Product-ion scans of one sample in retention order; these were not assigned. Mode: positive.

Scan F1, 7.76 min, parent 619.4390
| m/z | rel. int. |
|---|---|
| 393.9702 | 75 |
| 413.9756 | 61 |
| 415.9712 | 45 |
| 455.9880 | 74 |
| 475.9926 | 78 |
| 477.9904 | 157 |
| 540.0052 | 414 |
| 541.0120 | 38 |
| 558.0173 | 143 |
| 619.4395 | 999 |

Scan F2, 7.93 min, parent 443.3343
| m/z | rel. int. |
|---|---|
| 90.9754 | 24 |
| 188.1353 | 14 |
| 301.2536 | 134 |
| 301.7513 | 48 |
| 302.2526 | 19 |
| 443.3336 | 999 |

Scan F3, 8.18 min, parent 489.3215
| m/z | rel. int. |
|---|---|
| 90.9768 | 67 |
| 158.9645 | 98 |
| 265.0840 | 47 |
| 487.3741 | 86 |
| 489.3232 | 999 |

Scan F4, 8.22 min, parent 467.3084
| m/z | rel. int. |
|---|---|
| 465.2261 | 65 |
| 467.3069 | 999 |

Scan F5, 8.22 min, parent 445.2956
| m/z | rel. int. |
|---|---|
| 128.9539 | 130 |
| 443.3299 | 130 |
| 445.2942 | 999 |

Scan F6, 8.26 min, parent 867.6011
| m/z | rel. int. |
|---|---|
| 90.9798 | 48 |
| 158.9635 | 67 |
| 200.9526 | 101 |
| 216.9210 | 50 |
| 226.9501 | 100 |
| 867.6029 | 999 |

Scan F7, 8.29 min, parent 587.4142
| m/z | rel. int. |
|---|---|
| 200.9544 | 46 |
| 587.4117 | 999 |

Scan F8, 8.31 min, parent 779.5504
| m/z | rel. int. |
|---|---|
| 158.9612 | 12 |
| 200.9516 | 5 |
| 226.9483 | 11 |
| 242.9401 | 8 |
| 264.9326 | 8 |
| 302.2275 | 5 |
| 310.9332 | 6 |
| 368.8850 | 7 |
| 779.5503 | 999 |

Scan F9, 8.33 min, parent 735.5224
| m/z | rel. int. |
|---|---|
| 158.9620 | 6 |
| 200.9521 | 8 |
| 216.9231 | 8 |
| 226.9532 | 12 |
| 401.3029 | 7 |
| 735.5233 | 999 |

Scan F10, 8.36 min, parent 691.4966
| m/z | rel. int. |
|---|---|
| 158.9629 | 8 |
| 216.9206 | 13 |
| 226.9533 | 15 |
| 691.4969 | 999 |

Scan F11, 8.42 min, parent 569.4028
| m/z | rel. int. |
|---|---|
| 158.9645 | 113 |
| 226.9525 | 73 |
| 569.4021 | 999 |

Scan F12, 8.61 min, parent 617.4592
| m/z | rel. int. |
|---|---|
| 216.9212 | 31 |
| 393.9734 | 80 |
| 413.9797 | 40 |
| 415.9776 | 50 |
| 455.9903 | 87 |
| 475.9937 | 58 |
| 477.9890 | 123 |
| 540.0046 | 346 |
| 558.0164 | 124 |
| 617.4608 | 999 |

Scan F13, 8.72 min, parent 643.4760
| m/z | rel. int. |
|---|---|
| 90.9773 | 57 |
| 200.9528 | 87 |
| 226.9469 | 57 |
| 641.4177 | 44 |
| 643.4753 | 999 |

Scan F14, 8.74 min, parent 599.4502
| m/z | rel. int. |
|---|---|
| 64.9801 | 31 |
| 158.9648 | 45 |
| 190.9222 | 40 |
| 200.9527 | 179 |
| 226.9508 | 51 |
| 311.2938 | 28 |
| 599.4498 | 999 |

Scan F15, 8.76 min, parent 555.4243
| m/z | rel. int. |
|---|---|
| 90.9765 | 65 |
| 158.9644 | 72 |
| 216.9210 | 74 |
| 226.9520 | 106 |
| 553.2512 | 53 |
| 553.6784 | 56 |
| 555.4231 | 999 |

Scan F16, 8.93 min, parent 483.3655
| m/z | rel. int. |
|---|---|
| 158.9651 | 51 |
| 184.8860 | 74 |
| 252.8754 | 50 |
| 283.2633 | 65 |
| 481.2569 | 115 |
| 483.3659 | 999 |

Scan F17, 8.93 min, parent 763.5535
| m/z | rel. int. |
|---|---|
| 90.9767 | 31 |
| 158.9618 | 22 |
| 200.9536 | 27 |
| 216.9232 | 50 |
| 218.9211 | 20 |
| 226.9517 | 131 |
| 352.8961 | 17 |
| 763.5526 | 999 |

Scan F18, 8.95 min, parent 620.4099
| m/z | rel. int. |
|---|---|
| 331.9558 | 104 |
| 393.9697 | 207 |
| 413.9757 | 121 |
| 415.9733 | 125 |
| 455.9904 | 196 |
| 475.9927 | 195 |
| 477.9906 | 239 |
| 540.0046 | 999 |
| 558.0153 | 330 |
| 620.4058 | 136 |

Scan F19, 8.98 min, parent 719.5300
| m/z | rel. int. |
|---|---|
| 158.9670 | 35 |
| 174.9514 | 50 |
| 200.9499 | 66 |
| 226.9521 | 42 |
| 242.9462 | 51 |
| 264.9302 | 28 |
| 310.9247 | 107 |
| 378.8176 | 26 |
| 378.9151 | 55 |
| 719.5321 | 999 |

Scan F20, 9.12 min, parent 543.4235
| m/z | rel. int. |
|---|---|
| 158.9659 | 24 |
| 184.8920 | 21 |
| 200.9516 | 169 |
| 226.9490 | 17 |
| 252.8749 | 18 |
| 294.8639 | 21 |
| 311.2894 | 15 |
| 540.5337 | 24 |
| 541.5344 | 18 |
| 543.4237 | 999 |

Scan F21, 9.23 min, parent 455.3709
| m/z | rel. int. |
|---|---|
| 184.8876 | 110 |
| 252.8768 | 28 |
| 291.1153 | 21 |
| 455.3701 | 999 |

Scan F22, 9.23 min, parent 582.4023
| m/z | rel. int. |
|---|---|
| 90.9779 | 90 |
| 174.9532 | 77 |
| 184.8880 | 134 |
| 200.9487 | 57 |
| 242.8454 | 185 |
| 252.8734 | 57 |
| 284.8142 | 55 |
| 582.4026 | 999 |

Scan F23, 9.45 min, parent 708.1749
| m/z | rel. int. |
|---|---|
| 90.9760 | 158 |
| 158.9658 | 157 |
| 174.9543 | 253 |
| 200.9514 | 999 |
| 226.9498 | 325 |
| 242.9368 | 153 |
| 252.8725 | 193 |
| 336.9231 | 332 |
| 368.8802 | 155 |
| 708.1742 | 779 |

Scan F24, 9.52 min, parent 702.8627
| m/z | rel. int. |
|---|---|
| 90.9767 | 116 |
| 158.9646 | 187 |
| 200.9514 | 118 |
| 216.9223 | 60 |
| 226.9516 | 999 |
| 294.8640 | 61 |
| 294.9467 | 44 |
| 362.8529 | 56 |
| 362.9264 | 95 |
| 430.9154 | 60 |

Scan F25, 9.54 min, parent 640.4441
| m/z | rel. int. |
|---|---|
| 158.9626 | 73 |
| 200.9521 | 330 |
| 226.9516 | 91 |
| 252.8765 | 69 |
| 283.2598 | 238 |
| 311.2911 | 146 |
| 637.1451 | 150 |
| 638.1399 | 115 |
| 638.6115 | 82 |
| 640.4466 | 999 |

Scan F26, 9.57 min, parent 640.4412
| m/z | rel. int. |
|---|---|
| 158.9625 | 65 |
| 200.9502 | 311 |
| 226.9459 | 78 |
| 283.2658 | 117 |
| 310.8366 | 32 |
| 311.2927 | 141 |
| 320.8595 | 37 |
| 637.1484 | 32 |
| 638.6106 | 90 |
| 640.4437 | 999 |

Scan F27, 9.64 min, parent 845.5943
| m/z | rel. int. |
|---|---|
| 90.9774 | 15 |
| 158.9632 | 32 |
| 200.9508 | 47 |
| 216.9219 | 15 |
| 226.9514 | 50 |
| 310.9277 | 11 |
| 336.9258 | 16 |
| 446.9026 | 13 |
| 843.5754 | 12 |
| 845.5951 | 999 |

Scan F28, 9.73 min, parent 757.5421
| m/z | rel. int. |
|---|---|
| 90.9765 | 9 |
| 158.9624 | 21 |
| 200.9521 | 14 |
| 216.9218 | 44 |
| 226.9507 | 77 |
| 336.9248 | 8 |
| 352.8961 | 19 |
| 362.9312 | 9 |
| 420.8847 | 16 |
| 757.5443 | 999 |

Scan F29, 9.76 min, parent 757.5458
| m/z | rel. int. |
|---|---|
| 90.9769 | 82 |
| 158.9643 | 193 |
| 200.9515 | 121 |
| 216.9233 | 372 |
| 226.9508 | 999 |
| 294.9355 | 52 |
| 352.8978 | 202 |
| 362.9196 | 60 |
| 420.8874 | 91 |
| 757.5401 | 679 |

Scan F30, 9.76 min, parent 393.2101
| m/z | rel. int. |
|---|---|
| 90.9778 | 55 |
| 226.9516 | 53 |
| 393.2081 | 999 |

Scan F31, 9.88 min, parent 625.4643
| m/z | rel. int. |
|---|---|
| 158.9632 | 37 |
| 216.9227 | 42 |
| 226.9505 | 52 |
| 413.9748 | 34 |
| 477.9923 | 76 |
| 540.0061 | 138 |
| 558.0174 | 49 |
| 622.0283 | 999 |
| 623.0307 | 233 |
| 625.4661 | 518 |

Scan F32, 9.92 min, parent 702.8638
| m/z | rel. int. |
|---|---|
| 90.9771 | 60 |
| 158.9642 | 203 |
| 200.9521 | 86 |
| 216.9233 | 47 |
| 226.9507 | 999 |
| 227.9527 | 51 |
| 362.9256 | 127 |
| 698.9826 | 58 |
| 699.4890 | 155 |
| 699.9989 | 66 |

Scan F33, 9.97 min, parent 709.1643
| m/z | rel. int. |
|---|---|
| 158.9653 | 188 |
| 174.9523 | 109 |
| 200.9523 | 799 |
| 226.9544 | 239 |
| 336.9280 | 276 |
| 368.8870 | 123 |
| 404.9142 | 90 |
| 707.1708 | 211 |
| 707.4838 | 100 |
| 709.1634 | 999 |

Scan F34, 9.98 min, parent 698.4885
| m/z | rel. int. |
|---|---|
| 90.9777 | 72 |
| 158.9644 | 310 |
| 200.9513 | 207 |
| 216.9193 | 69 |
| 218.9188 | 98 |
| 226.9509 | 999 |
| 227.9539 | 41 |
| 362.9289 | 132 |
| 430.9160 | 58 |
| 698.4871 | 280 |

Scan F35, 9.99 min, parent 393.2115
| m/z | rel. int. |
|---|---|
| 90.9769 | 78 |
| 158.9625 | 105 |
| 226.9539 | 39 |
| 393.2118 | 999 |

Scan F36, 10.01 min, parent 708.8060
| m/z | rel. int. |
|---|---|
| 90.9761 | 148 |
| 158.9645 | 136 |
| 200.9527 | 999 |
| 216.9212 | 92 |
| 226.9521 | 410 |
| 232.9123 | 96 |
| 310.9229 | 121 |
| 336.9272 | 243 |
| 404.9120 | 99 |
| 707.1647 | 205 |

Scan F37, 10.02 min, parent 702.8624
| m/z | rel. int. |
|---|---|
| 90.9762 | 81 |
| 158.9639 | 516 |
| 200.9515 | 208 |
| 216.9227 | 66 |
| 226.9505 | 999 |
| 227.9581 | 55 |
| 294.9409 | 54 |
| 362.8541 | 42 |
| 362.9242 | 187 |
| 430.9162 | 43 |

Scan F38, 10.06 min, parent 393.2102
| m/z | rel. int. |
|---|---|
| 90.9764 | 117 |
| 158.9634 | 67 |
| 184.8860 | 46 |
| 226.9517 | 48 |
| 393.2084 | 999 |

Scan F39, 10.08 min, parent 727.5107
| m/z | rel. int. |
|---|---|
| 158.9632 | 188 |
| 216.9221 | 263 |
| 218.9207 | 124 |
| 226.9529 | 430 |
| 252.8757 | 124 |
| 264.9296 | 95 |
| 320.8651 | 215 |
| 685.4390 | 202 |
| 686.4357 | 102 |
| 727.5038 | 999 |

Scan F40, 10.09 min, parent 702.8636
| m/z | rel. int. |
|---|---|
| 90.9770 | 46 |
| 158.9650 | 252 |
| 200.9516 | 118 |
| 216.9228 | 47 |
| 226.9513 | 999 |
| 227.9532 | 36 |
| 294.8629 | 41 |
| 362.9250 | 86 |
| 430.9128 | 51 |

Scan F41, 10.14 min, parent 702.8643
| m/z | rel. int. |
|---|---|
| 90.9771 | 56 |
| 158.9639 | 304 |
| 200.9518 | 116 |
| 216.9245 | 34 |
| 226.9512 | 999 |
| 227.9560 | 52 |
| 294.9395 | 92 |
| 362.9270 | 125 |
| 430.9191 | 75 |

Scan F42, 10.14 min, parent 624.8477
| m/z | rel. int. |
|---|---|
| 158.9641 | 42 |
| 216.9217 | 38 |
| 226.9509 | 70 |
| 477.9907 | 47 |
| 540.0060 | 104 |
| 622.0286 | 999 |
| 623.0318 | 167 |

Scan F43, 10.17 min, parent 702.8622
| m/z | rel. int. |
|---|---|
| 90.9773 | 73 |
| 158.9645 | 270 |
| 200.9519 | 88 |
| 216.9227 | 61 |
| 226.9515 | 999 |
| 294.9400 | 49 |
| 362.9249 | 133 |
| 430.9156 | 43 |

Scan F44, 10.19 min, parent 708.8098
| m/z | rel. int. |
|---|---|
| 158.9625 | 160 |
| 174.9547 | 119 |
| 200.9526 | 999 |
| 216.9227 | 115 |
| 226.9524 | 254 |
| 232.9122 | 91 |
| 310.9247 | 90 |
| 320.8612 | 76 |
| 336.9276 | 221 |
| 707.1727 | 199 |

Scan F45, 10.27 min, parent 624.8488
| m/z | rel. int. |
|---|---|
| 158.9615 | 47 |
| 216.9227 | 66 |
| 226.9515 | 102 |
| 477.9906 | 51 |
| 540.0074 | 124 |
| 558.0175 | 39 |
| 622.0291 | 999 |
| 623.0325 | 163 |

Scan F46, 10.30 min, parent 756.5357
| m/z | rel. int. |
|---|---|
| 90.9768 | 75 |
| 158.9640 | 198 |
| 200.9520 | 124 |
| 216.9218 | 489 |
| 218.9200 | 83 |
| 226.9520 | 999 |
| 294.9390 | 97 |
| 352.8965 | 178 |
| 420.8839 | 137 |
| 756.5292 | 440 |

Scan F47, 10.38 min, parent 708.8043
| m/z | rel. int. |
|---|---|
| 158.9637 | 256 |
| 174.9518 | 96 |
| 200.9513 | 999 |
| 216.9219 | 71 |
| 226.9526 | 442 |
| 242.8445 | 64 |
| 310.9276 | 82 |
| 336.9244 | 210 |
| 404.9201 | 94 |
| 707.1645 | 154 |

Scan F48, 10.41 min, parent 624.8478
| m/z | rel. int. |
|---|---|
| 158.9635 | 47 |
| 216.9221 | 76 |
| 226.9508 | 114 |
| 393.9702 | 40 |
| 477.9925 | 37 |
| 540.0057 | 85 |
| 558.0190 | 43 |
| 622.0285 | 999 |
| 623.0302 | 158 |

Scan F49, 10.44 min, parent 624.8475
| m/z | rel. int. |
|---|---|
| 158.9649 | 50 |
| 216.9225 | 83 |
| 226.9509 | 155 |
| 540.0064 | 105 |
| 558.0159 | 37 |
| 622.0283 | 999 |
| 623.0324 | 159 |

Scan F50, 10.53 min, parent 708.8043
| m/z | rel. int. |
|---|---|
| 90.9756 | 140 |
| 158.9626 | 223 |
| 200.9516 | 999 |
| 216.9241 | 176 |
| 226.9510 | 609 |
| 310.9296 | 63 |
| 336.9272 | 263 |
| 378.9123 | 128 |
| 569.3857 | 64 |
| 707.1772 | 250 |

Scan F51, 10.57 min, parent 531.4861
| m/z | rel. int. |
|---|---|
| 90.9767 | 84 |
| 158.9634 | 176 |
| 190.9199 | 33 |
| 192.9188 | 30 |
| 200.9517 | 215 |
| 226.9506 | 91 |
| 528.3965 | 19 |
| 528.4354 | 18 |
| 529.3682 | 16 |
| 531.4854 | 999 |

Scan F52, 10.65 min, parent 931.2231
| m/z | rel. int. |
|---|---|
| 158.9641 | 75 |
| 200.9524 | 84 |
| 216.9231 | 130 |
| 226.9515 | 441 |
| 336.9250 | 62 |
| 352.8969 | 80 |
| 362.9272 | 71 |
| 420.8855 | 82 |
| 929.2263 | 999 |
| 931.2248 | 789 |

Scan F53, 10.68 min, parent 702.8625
| m/z | rel. int. |
|---|---|
| 90.9756 | 90 |
| 158.9635 | 236 |
| 200.9513 | 85 |
| 226.9510 | 999 |
| 227.9539 | 40 |
| 294.9383 | 60 |
| 362.9246 | 165 |
| 430.9131 | 58 |

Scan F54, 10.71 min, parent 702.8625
| m/z | rel. int. |
|---|---|
| 90.9771 | 64 |
| 158.9638 | 255 |
| 200.9506 | 66 |
| 216.9236 | 33 |
| 226.9516 | 999 |
| 227.9561 | 32 |
| 294.9402 | 69 |
| 362.9259 | 132 |
| 430.9114 | 68 |

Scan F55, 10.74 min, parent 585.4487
| m/z | rel. int. |
|---|---|
| 90.9765 | 75 |
| 158.9634 | 216 |
| 200.9505 | 135 |
| 216.9217 | 162 |
| 226.9508 | 190 |
| 252.8762 | 80 |
| 529.3898 | 58 |
| 582.4035 | 128 |
| 583.3865 | 123 |
| 585.4482 | 999 |

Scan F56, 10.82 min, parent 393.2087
| m/z | rel. int. |
|---|---|
| 90.9762 | 124 |
| 158.9627 | 56 |
| 226.9500 | 50 |
| 393.2080 | 999 |

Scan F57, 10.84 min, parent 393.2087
| m/z | rel. int. |
|---|---|
| 90.9769 | 122 |
| 158.9635 | 115 |
| 226.9428 | 35 |
| 391.1935 | 63 |
| 393.2097 | 999 |

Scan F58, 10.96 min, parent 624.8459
| m/z | rel. int. |
|---|---|
| 90.9761 | 38 |
| 158.9640 | 123 |
| 216.9220 | 122 |
| 218.9197 | 36 |
| 226.9510 | 207 |
| 477.9919 | 66 |
| 540.0052 | 112 |
| 558.0146 | 40 |
| 622.0276 | 999 |
| 623.0347 | 168 |

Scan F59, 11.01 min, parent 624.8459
| m/z | rel. int. |
|---|---|
| 90.9776 | 47 |
| 158.9642 | 113 |
| 216.9232 | 115 |
| 218.9198 | 45 |
| 226.9513 | 242 |
| 477.9861 | 33 |
| 540.0069 | 124 |
| 558.0208 | 39 |
| 622.0287 | 999 |
| 623.0311 | 198 |

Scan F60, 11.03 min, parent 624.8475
| m/z | rel. int. |
|---|---|
| 90.9761 | 62 |
| 158.9637 | 126 |
| 216.9226 | 152 |
| 218.9182 | 50 |
| 226.9508 | 259 |
| 477.9893 | 59 |
| 540.0053 | 112 |
| 558.0160 | 47 |
| 622.0275 | 999 |
| 623.0324 | 173 |

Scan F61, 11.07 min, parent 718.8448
| m/z | rel. int. |
|---|---|
| 158.9635 | 186 |
| 200.9517 | 291 |
| 216.9225 | 322 |
| 226.9511 | 999 |
| 242.9318 | 92 |
| 243.9401 | 108 |
| 310.9284 | 148 |
| 336.9307 | 106 |
| 378.9192 | 176 |
| 472.9030 | 103 |

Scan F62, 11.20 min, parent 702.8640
| m/z | rel. int. |
|---|---|
| 90.9767 | 65 |
| 158.9641 | 238 |
| 200.9522 | 31 |
| 226.9514 | 999 |
| 227.9536 | 33 |
| 294.9363 | 59 |
| 362.9254 | 163 |
| 430.9113 | 57 |

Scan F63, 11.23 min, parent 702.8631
| m/z | rel. int. |
|---|---|
| 90.9769 | 74 |
| 158.9637 | 270 |
| 200.9523 | 32 |
| 226.9509 | 999 |
| 227.9538 | 58 |
| 294.9395 | 38 |
| 362.9251 | 170 |
| 430.9134 | 53 |

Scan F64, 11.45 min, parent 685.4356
| m/z | rel. int. |
|---|---|
| 90.9761 | 54 |
| 158.9645 | 108 |
| 200.9529 | 86 |
| 206.8964 | 33 |
| 216.9215 | 310 |
| 218.9190 | 63 |
| 226.9509 | 298 |
| 352.8997 | 38 |
| 559.5121 | 63 |
| 685.4374 | 999 |

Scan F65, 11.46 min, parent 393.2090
| m/z | rel. int. |
|---|---|
| 90.9769 | 130 |
| 158.9649 | 82 |
| 391.1906 | 48 |
| 393.2106 | 999 |

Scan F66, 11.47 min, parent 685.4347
| m/z | rel. int. |
|---|---|
| 80.9473 | 27 |
| 90.9775 | 41 |
| 158.9641 | 150 |
| 200.9500 | 59 |
| 216.9218 | 267 |
| 218.9202 | 70 |
| 226.9510 | 285 |
| 336.9248 | 46 |
| 559.5202 | 34 |
| 685.4362 | 999 |

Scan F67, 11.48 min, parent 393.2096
| m/z | rel. int. |
|---|---|
| 90.9771 | 166 |
| 120.9879 | 46 |
| 158.9659 | 114 |
| 168.0040 | 50 |
| 226.9510 | 63 |
| 255.0573 | 42 |
| 393.2089 | 999 |

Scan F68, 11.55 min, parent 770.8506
| m/z | rel. int. |
|---|---|
| 90.9763 | 51 |
| 158.9636 | 190 |
| 226.9513 | 999 |
| 227.9525 | 35 |
| 294.9384 | 73 |
| 362.9262 | 175 |
| 430.9129 | 114 |

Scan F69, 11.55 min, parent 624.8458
| m/z | rel. int. |
|---|---|
| 90.9774 | 58 |
| 158.9637 | 163 |
| 216.9226 | 190 |
| 218.9174 | 50 |
| 226.9512 | 302 |
| 477.9936 | 38 |
| 540.0073 | 134 |
| 558.0151 | 32 |
| 622.0298 | 999 |
| 623.0286 | 175 |

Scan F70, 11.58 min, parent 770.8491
| m/z | rel. int. |
|---|---|
| 90.9772 | 41 |
| 158.9635 | 173 |
| 226.9510 | 999 |
| 227.9544 | 50 |
| 294.9386 | 110 |
| 362.9244 | 192 |
| 430.9133 | 105 |

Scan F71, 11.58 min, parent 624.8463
| m/z | rel. int. |
|---|---|
| 90.9761 | 40 |
| 158.9645 | 117 |
| 216.9227 | 174 |
| 218.9193 | 41 |
| 226.9508 | 247 |
| 352.8952 | 39 |
| 540.0016 | 119 |
| 558.0093 | 49 |
| 622.0283 | 999 |
| 623.0306 | 223 |

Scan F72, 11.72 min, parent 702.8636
| m/z | rel. int. |
|---|---|
| 90.9767 | 73 |
| 158.9635 | 270 |
| 226.9512 | 999 |
| 227.9554 | 39 |
| 294.9378 | 54 |
| 362.9258 | 176 |
| 430.9162 | 63 |

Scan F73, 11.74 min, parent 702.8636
| m/z | rel. int. |
|---|---|
| 90.9766 | 61 |
| 158.9635 | 239 |
| 226.9511 | 999 |
| 227.9547 | 54 |
| 294.9395 | 66 |
| 362.9253 | 115 |
| 430.9105 | 51 |

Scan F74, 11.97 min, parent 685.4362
| m/z | rel. int. |
|---|---|
| 90.9763 | 38 |
| 158.9640 | 258 |
| 200.9529 | 113 |
| 216.9216 | 308 |
| 218.9210 | 48 |
| 226.9517 | 499 |
| 336.9267 | 76 |
| 354.8943 | 49 |
| 362.9208 | 46 |
| 685.4332 | 999 |

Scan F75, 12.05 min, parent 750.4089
| m/z | rel. int. |
|---|---|
| 216.9225 | 50 |
| 226.9516 | 52 |
| 709.3812 | 999 |
| 710.3843 | 509 |
| 711.3812 | 535 |
| 712.3849 | 201 |
| 713.3851 | 38 |

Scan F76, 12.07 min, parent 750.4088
| m/z | rel. int. |
|---|---|
| 216.9220 | 47 |
| 226.9519 | 62 |
| 709.3794 | 999 |
| 710.3843 | 525 |
| 711.3812 | 552 |
| 712.3824 | 222 |

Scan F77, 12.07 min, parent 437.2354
| m/z | rel. int. |
|---|---|
| 162.9950 | 26 |
| 184.8880 | 99 |
| 252.8787 | 42 |
| 371.1636 | 25 |
| 435.1799 | 25 |
| 435.2188 | 28 |
| 437.2348 | 999 |

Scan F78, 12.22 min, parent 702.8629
| m/z | rel. int. |
|---|---|
| 90.9771 | 75 |
| 158.9639 | 235 |
| 226.9511 | 999 |
| 294.9381 | 33 |
| 362.9257 | 124 |
| 430.9139 | 44 |

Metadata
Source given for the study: Marine Sediment
Instrument: impact
Study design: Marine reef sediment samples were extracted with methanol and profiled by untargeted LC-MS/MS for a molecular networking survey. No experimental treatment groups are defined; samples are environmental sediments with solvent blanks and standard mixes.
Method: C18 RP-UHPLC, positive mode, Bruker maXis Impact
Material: marine reef sediment
Extract: 50% methanol
Data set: SEED Sediment Samples Dec 2018
